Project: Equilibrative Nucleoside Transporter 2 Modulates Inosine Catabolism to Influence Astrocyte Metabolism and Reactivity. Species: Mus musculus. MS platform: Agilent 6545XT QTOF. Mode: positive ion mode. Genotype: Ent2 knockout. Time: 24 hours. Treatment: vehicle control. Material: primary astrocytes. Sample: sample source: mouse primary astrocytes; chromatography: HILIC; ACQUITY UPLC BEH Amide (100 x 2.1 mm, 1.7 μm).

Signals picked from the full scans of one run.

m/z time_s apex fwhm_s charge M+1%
129.102 565 3.9e2 26 - -
125.071 565 3.6e2 13 - -
182.081 565 3.3e2 5 - -
202.105 565 2.6e2 7 - -
99.044 565 4.9e2 94 - -
337.141 565 2.6e2 5 - -
137.097 566 2.8e2 6 - -
430.160 567 3.1e2 8 - -
320.873 567 2.5e2 5 - -
205.035 567 5.9e2 172 - -
70.066 567 3.8e2 10 - -
170.117 567 3.2e2 5 - -
142.122 568 4.1e2 4 - -
155.070 570 4.0e2 109 - -
100.076 570 3.7e2 13 - -
203.223 572 3.7e2 5 - -
195.138 572 2.8e2 5 - -
77.038 573 5.6e2 271 - -
156.139 573 3.8e2 29 - -
195.122 573 2.9e2 5 - -
235.060 574 5.6e2 153 - -
391.283 574 3.0e2 3 - -
108.044 574 3.1e2 5 - -
84.045 576 5.7e2 185 - -
101.060 576 3.9e2 15 - -
112.076 577 4.0e2 12 - -
375.097 577 3.0e2 17 - -
116.071 578 3.0e2 15 - -
183.102 578 2.9e2 5 - -
107.086 579 3.9e2 8 - -
154.086 579 2.6e2 5 - -
223.045 581 3.3e2 28 - -
109.064 581 4.3e2 16 - -
108.080 581 3.0e2 3 - -
182.081 582 3.5e2 21 - -
152.070 582 3.3e2 10 - -
115.076 582 3.2e2 18 - -
203.223 582 2.8e2 13 - -
111.080 583 6.5e2 46 - -
70.066 583 4.8e2 52 - -
156.139 583 4.0e2 6 - -
153.138 584 2.8e2 4 - -
137.097 584 4.0e2 31 - -
413.265 584 3.5e2 16 - -
82.914 585 6.5e2 142 - -
138.951 585 4.2e2 65 - -
55.054 585 3.8e2 35 - -
320.873 585 3.0e2 8 - -
129.102 585 2.8e2 17 - -
447.343 586 2.6e2 11 - -
78.985 587 1.1e3 195 - -
139.075 588 3.9e2 44 - -
128.070 588 3.7e2 14 - -
119.087 588 3.1e2 20 - -
115.076 589 3.9e2 9 - -
125.096 589 3.2e2 7 - -
195.123 590 3.5e2 7 - -
123.055 590 3.4e2 6 - -
98.975 590 3.8e2 22 - -
112.076 590 3.3e2 9 - -
132.076 590 3.2e2 7 - -
250.987 592 3.4e2 11 - -
108.080 592 2.6e2 3 - -
109.064 593 4.7e2 11 - -
183.101 593 3.2e2 9 - -
202.105 593 2.8e2 7 - -
124.076 594 3.5e2 7 - -
413.265 594 3.7e2 7 - -
79.054 595 4.8e2 67 - -
251.982 596 2.8e2 8 - -
447.343 596 3.1e2 5 - -
195.122 597 3.2e2 5 - -
195.138 598 3.6e2 8 - -
152.070 599 3.5e2 12 - -
99.099 599 2.8e2 7 - -
182.081 599 4.2e2 61 - -
413.265 602 3.3e2 8 - -
430.160 602 3.2e2 8 - -
116.071 603 3.9e2 11 - -
115.076 603 3.3e2 11 - -
281.048 604 6.8e2 166 - -
111.044 605 3.3e2 4 - -
154.086 605 2.7e2 2 - -
129.101 605 3.4e2 5 - -
124.076 606 4.0e2 19 - -
101.060 607 3.4e2 15 - -
251.982 607 3.0e2 9 - -
243.218 607 7.8e2 32 - -
128.070 607 4.2e2 59 - -
125.071 608 3.9e2 22 - -
447.343 609 4.2e2 13 - -
103.955 609 3.9e2 49 - -
391.283 609 2.8e2 2 - -
98.975 610 3.5e2 18 - -
112.076 611 4.6e2 26 - -
116.071 611 3.6e2 9 - -
152.070 612 4.2e2 4 - -
85.910 613 1.0e3 460 - -
129.102 613 3.2e2 14 - -
195.138 614 2.6e2 7 - -
55.054 617 3.8e2 12 - -
195.122 618 4.1e2 5 - -
121.064 618 3.3e2 3 - -
107.086 619 4.7e2 41 - -
156.139 619 4.0e2 27 - -
125.060 619 2.4e2 5 - -
138.951 620 4.8e2 10 - -
116.071 621 3.1e2 6 - -
203.223 622 3.8e2 3 - -
447.344 622 3.4e2 12 - -
115.076 622 3.4e2 19 - -
425.362 622 4.2e2 35 - -
101.060 622 3.6e2 14 - -
108.044 622 2.9e2 11 - -
119.087 623 3.4e2 22 - -
155.070 623 4.5e2 29 - -
430.160 624 2.3e2 3 - -
100.076 625 3.8e2 26 - -
165.054 626 3.0e2 3 - -
155.107 626 2.5e2 8 - -
123.117 627 3.3e2 6 - -
152.070 628 3.7e2 32 - -
184.073 628 3.6e2 10 - -
129.102 628 3.0e2 3 - -
111.080 629 6.1e2 64 - -
251.982 632 3.2e2 10 - -
112.076 632 3.5e2 5 - -
183.101 632 3.0e2 4 - -
98.975 633 3.6e2 10 - -
107.086 633 4.3e2 19 - -
203.222 633 4.1e2 10 - -
101.060 633 3.8e2 12 - -
121.064 634 3.5e2 8 - -
109.064 635 5.3e2 15 - -
124.076 635 3.5e2 3 - -
202.105 635 3.5e2 6 - -
136.062 636 3.6e2 4 - -
153.138 637 3.7e2 15 - -
108.044 637 3.5e2 16 - -
137.097 637 3.1e2 8 - -
425.362 638 3.8e2 9 - -
251.982 638 3.5e2 8 - -
195.137 638 2.7e2 2 - -
103.086 639 3.9e2 23 - -
337.141 639 2.6e2 3 - -
125.071 640 3.0e2 9 - -
427.376 640 2.4e2 3 - -
115.076 641 3.0e2 5 - -
183.101 642 3.4e2 2 - -
109.064 643 4.9e2 3 - -
391.284 643 2.6e2 4 - -
320.872 643 2.6e2 5 - -
138.951 645 4.5e2 56 - -
98.975 645 3.0e2 6 - -
55.054 646 4.2e2 26 - -
108.081 646 2.8e2 7 - -
123.055 646 2.7e2 3 - -
111.044 648 3.1e2 5 - -
438.100 648 3.0e2 10 - -
430.161 648 2.5e2 4 - -
138.066 649 3.9e2 15 - -
288.087 649 2.6e2 3 - -
137.097 650 3.8e2 20 - -
124.077 651 3.8e2 6 - -
425.362 651 3.4e2 17 - -
212.095 651 5.5e2 190 - -
129.101 651 3.4e2 3 - -
195.122 652 3.0e2 4 - -
115.076 652 3.4e2 7 - -
222.113 653 6.9e2 181 - -
100.076 653 4.2e2 10 - -
142.122 653 3.2e2 4 - -
114.091 653 3.0e2 4 - -
153.138 653 2.9e2 3 - -
116.071 653 2.8e2 5 - -
79.054 654 5.3e2 23 - -
125.071 654 3.2e2 5 - -
108.044 655 3.8e2 3 - -
111.044 655 3.7e2 7 - -
98.975 655 3.1e2 6 - -
123.056 656 3.1e2 7 - -
70.066 657 3.1e2 15 - -
112.076 657 3.0e2 3 - -
115.076 658 4.5e2 26 - -
129.102 658 3.2e2 3 - -
154.086 658 3.0e2 7 - -
153.138 658 2.7e2 5 - -
101.060 659 4.0e2 26 - -
267.120 659 3.1e2 3 - -
155.070 660 4.5e2 24 - -
438.100 660 2.6e2 3 - -
98.975 660 3.1e2 2 - -
391.284 661 2.6e2 3 - -
165.054 661 3.5e2 12 - -
125.071 661 3.3e2 4 - -
182.081 662 3.3e2 25 - -
359.123 662 6.0e2 180 - -
320.874 662 3.2e2 10 - -
119.087 663 3.4e2 11 - -
223.044 663 2.9e2 6 - -
